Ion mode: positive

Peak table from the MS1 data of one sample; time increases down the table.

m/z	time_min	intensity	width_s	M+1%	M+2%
511.494	17.76	2.4e1	3	-	-
470.453	17.76	1.8e1	4	-	-
540.538	17.77	6.3e1	4	-	-
674.652	17.77	5.7e1	3	-	-
537.509	17.77	5.1e1	5	-	-
603.562	17.77	4.7e1	7	-	-
560.512	17.77	4.5e1	8	-	-
625.631	17.77	4.4e1	7	-	-
706.695	17.77	3.9e1	4	-	-
597.488	17.77	2.1e1	5	-	-
335.282	17.77	1.4e1	3	-	-
651.659	17.78	3.8e1	4	-	-
557.463	17.78	3.0e1	4	-	-
639.658	17.78	2.4e1	6	-	-
719.535	17.78	2.0e1	5	-	-
568.579	17.78	6.5e1	5	-	-
563.530	17.78	5.6e1	10	-	-
565.547	17.78	4.7e1	7	-	-
493.445	17.78	2.3e1	4	-	-
660.643	17.79	5.6e1	2	-	-
508.481	17.79	4.3e1	6	-	-
649.639	17.80	4.5e1	4	-	-
272.891	17.82	5.4e1	5	-	-
121.960	17.82	5.3e1	2	-	-
389.809	17.82	3.7e1	3	-	-
430.802	17.82	3.2e1	2	-	-
108.963	17.83	3.6e1	4	-	-
137.969	17.83	6.1e1	4	-	-
244.884	17.83	2.8e1	6	-	-
169.977	17.84	6.1e1	4	-	-
297.894	17.84	2.0e1	4	-	-
180.988	17.85	1.3e1	3	-	-
225.892	17.85	1.3e1	5	-	-
125.965	17.87	3.0e1	4	-	-
117.935	17.87	1.9e1	5	-	-
224.985	17.87	1.8e1	4	-	-
253.904	17.88	4.2e1	4	-	-
458.735	17.88	3.4e1	4	-	-
240.888	17.88	3.3e1	4	-	-
217.862	17.88	2.4e1	7	-	-
525.700	17.88	1.7e1	4	-	-
254.916	17.89	6.3e1	4	-	-
313.816	17.89	5.8e1	5	-	-
341.808	17.89	4.6e1	3	-	-
272.878	17.89	4.4e1	3	-	-
354.838	17.89	3.7e1	3	-	-
396.745	17.89	3.6e1	3	-	-
212.885	17.89	2.5e1	4	-	-
102.094	17.89	1.4e1	7	-	-
174.955	17.89	5.8e1	2	-	-
133.931	17.89	5.4e1	2	-	-
293.853	17.89	3.6e1	3	-	-
139.468	17.89	1.4e1	5	-	-
111.518	17.90	1.8e1	9	-	-
295.873	17.90	1.6e1	3	-	-
346.795	17.90	1.4e1	2	-	-
201.007	17.91	6.7e1	13	-	-
169.979	17.91	6.1e1	9	-	-
270.887	17.92	5.2e1	6	-	-
294.868	17.92	3.8e1	5	-	-
434.709	17.92	3.2e1	7	-	-
137.986	17.93	4.1e1	5	-	-
127.968	17.93	2.0e1	8	-	-
149.993	17.93	1.3e1	4	-	-
275.890	17.94	6.2e1	13	-	-
133.926	17.94	1.3e1	4	-	-
149.950	17.94	4.7e1	3	-	-
199.988	17.94	2.5e1	5	-	-
100.010	17.94	1.2e1	6	-	-
122.966	17.94	1.2e1	4	-	-
110.521	17.95	4.4e1	7	-	-
126.962	17.95	3.2e1	3	-	-
277.863	17.95	1.4e1	4	-	-
153.951	17.95	1.3e1	3	-	-
304.886	17.96	4.4e1	5	-	-
480.701	17.96	2.4e1	4	-	-
109.022	17.96	1.7e1	11	-	-
187.957	17.96	1.4e1	6	-	-
185.984	17.97	3.4e1	6	-	-
125.471	17.97	1.5e1	8	-	-
263.868	17.98	3.6e1	5	-	-
117.936	17.98	3.1e1	10	-	-
146.978	17.98	2.7e1	8	-	-
406.788	17.98	2.6e1	6	-	-
148.475	17.98	1.3e1	6	-	-
156.969	17.99	5.0e1	12	-	-
136.461	17.99	1.8e1	10	-	-
453.786	18.00	6.5e1	9	-	-
171.994	18.00	6.0e1	11	-	-
259.887	18.00	5.5e1	3	-	-
127.456	18.00	1.7e1	8	-	-
247.866	18.00	1.6e1	4	-	-
149.953	18.01	4.5e1	6	-	-
115.970	18.01	3.9e1	5	-	-
276.890	18.01	3.2e1	7	-	-
525.717	18.01	2.4e1	6	-	-
285.891	18.01	2.1e1	5	-	-
512.821	18.02	3.6e1	7	-	-
304.894	18.03	4.5e1	4	-	-
494.808	18.03	3.0e1	6	-	-
180.992	18.03	1.8e1	3	-	-
145.934	18.05	4.3e1	9	-	-
110.517	18.05	3.2e1	5	-	-
183.987	18.05	3.2e1	8	-	-
305.903	18.05	2.5e1	4	-	-
144.986	18.06	3.1e1	4	-	-
509.717	18.06	2.5e1	3	-	-
140.993	18.07	2.0e1	3	-	-
285.898	18.07	1.8e1	3	-	-
276.893	18.08	3.5e1	4	-	-
238.371	18.08	2.3e1	3	-	-
299.900	18.09	2.4e1	4	-	-
361.793	18.09	1.9e1	7	-	-
158.004	18.10	1.5e1	5	-	-
334.785	18.10	1.4e1	4	-	-
285.891	18.11	2.0e1	5	-	-
213.885	18.12	1.5e1	5	-	-
140.958	18.13	3.2e1	11	-	-
217.863	18.13	1.5e1	4	-	-
263.869	18.14	4.2e1	7	-	-
304.890	18.14	3.3e1	6	-	-
185.981	18.14	2.6e1	5	-	-
115.967	18.15	4.8e1	18	-	-
256.886	18.15	3.3e1	5	-	-
156.969	18.15	2.6e1	5	-	-
509.723	18.15	2.3e1	4	-	-
238.361	18.15	1.3e1	3	-	-
115.970	18.16	4.1e1	8	-	-
303.884	18.16	3.5e1	4	-	-
100.509	18.19	2.0e1	16	-	-
275.894	18.20	1.9e1	4	-	-
126.964	18.20	1.7e1	4	-	-
143.960	18.21	4.3e1	7	-	-
263.869	18.22	4.7e1	5	-	-
409.796	18.24	1.7e1	3	-	-
118.949	18.24	1.4e1	4	-	-
291.865	18.24	1.3e1	3	-	-
117.938	18.26	2.7e1	6	-	-
276.905	18.26	2.7e1	7	-	-
305.897	18.27	2.4e1	4	-	-
217.857	18.27	1.5e1	4	-	-
145.930	18.28	3.4e1	4	-	-
112.962	18.28	2.2e1	5	-	-
453.782	18.28	1.9e1	6	-	-
241.882	18.30	2.6e1	7	-	-
140.994	18.30	1.2e1	4	-	-
408.787	18.33	3.2e1	15	-	-
143.963	18.35	5.1e1	7	-	-
111.971	18.35	4.1e1	4	-	-
201.011	18.35	2.0e1	5	-	-
263.857	18.36	3.2e1	4	-	-
193.927	18.36	1.4e1	5	-	-
163.940	18.38	1.6e1	5	-	-
303.880	18.39	1.9e1	8	-	-
114.970	18.40	3.6e1	16	-	-
112.961	18.41	1.9e1	5	-	-
110.016	18.41	1.4e1	6	-	-
102.095	18.41	1.4e1	4	-	-
115.969	18.42	2.4e1	6	-	-
154.995	18.44	3.8e1	5	-	-
143.958	18.44	4.2e1	7	-	-
135.945	18.45	2.3e1	15	-	-
287.879	18.45	1.8e1	5	-	-
193.917	18.45	1.3e1	6	-	-
139.962	18.46	4.4e1	4	-	-
363.785	18.46	1.7e1	11	-	-
275.890	18.46	1.4e1	5	-	-
111.022	18.46	1.2e1	9	-	-
100.933	18.48	1.7e1	10	-	-
241.885	18.49	2.2e1	4	-	-
186.959	18.49	4.1e1	10	-	-
155.001	18.50	2.7e1	4	-	-
117.935	18.51	3.8e1	15	-	-
130.969	18.53	5.9e1	10	-	-
102.091	18.53	1.7e1	10	-	-
259.891	18.54	1.3e1	7	-	-
111.970	18.55	2.4e1	7	-	-
262.857	18.56	1.7e1	3	-	-
128.951	18.57	5.0e1	18	-	-
135.942	18.57	3.2e1	6	-	-
453.790	18.59	1.6e1	8	-	-
408.788	18.60	2.6e1	5	-	-
139.967	18.60	4.3e1	2	-	-
145.930	18.61	4.7e1	6	-	-
159.969	18.63	2.6e1	10	-	-
142.962	18.65	4.0e1	4	-	-
107.954	18.65	2.5e1	6	-	-
100.937	18.66	1.6e1	3	-	-
146.937	18.67	2.9e1	6	-	-
159.965	18.68	2.2e1	4	-	-
258.884	18.71	3.0e1	2	-	-
155.004	18.71	2.4e1	12	-	-
114.971	18.71	1.6e1	5	-	-
107.952	18.71	2.6e1	8	-	-
186.957	18.72	3.0e1	8	-	-
143.962	18.74	4.5e1	9	-	-
163.940	18.74	1.4e1	3	-	-
453.782	18.75	1.3e1	10	-	-
142.962	18.76	3.6e1	6	-	-
159.966	18.79	2.1e1	4	-	-
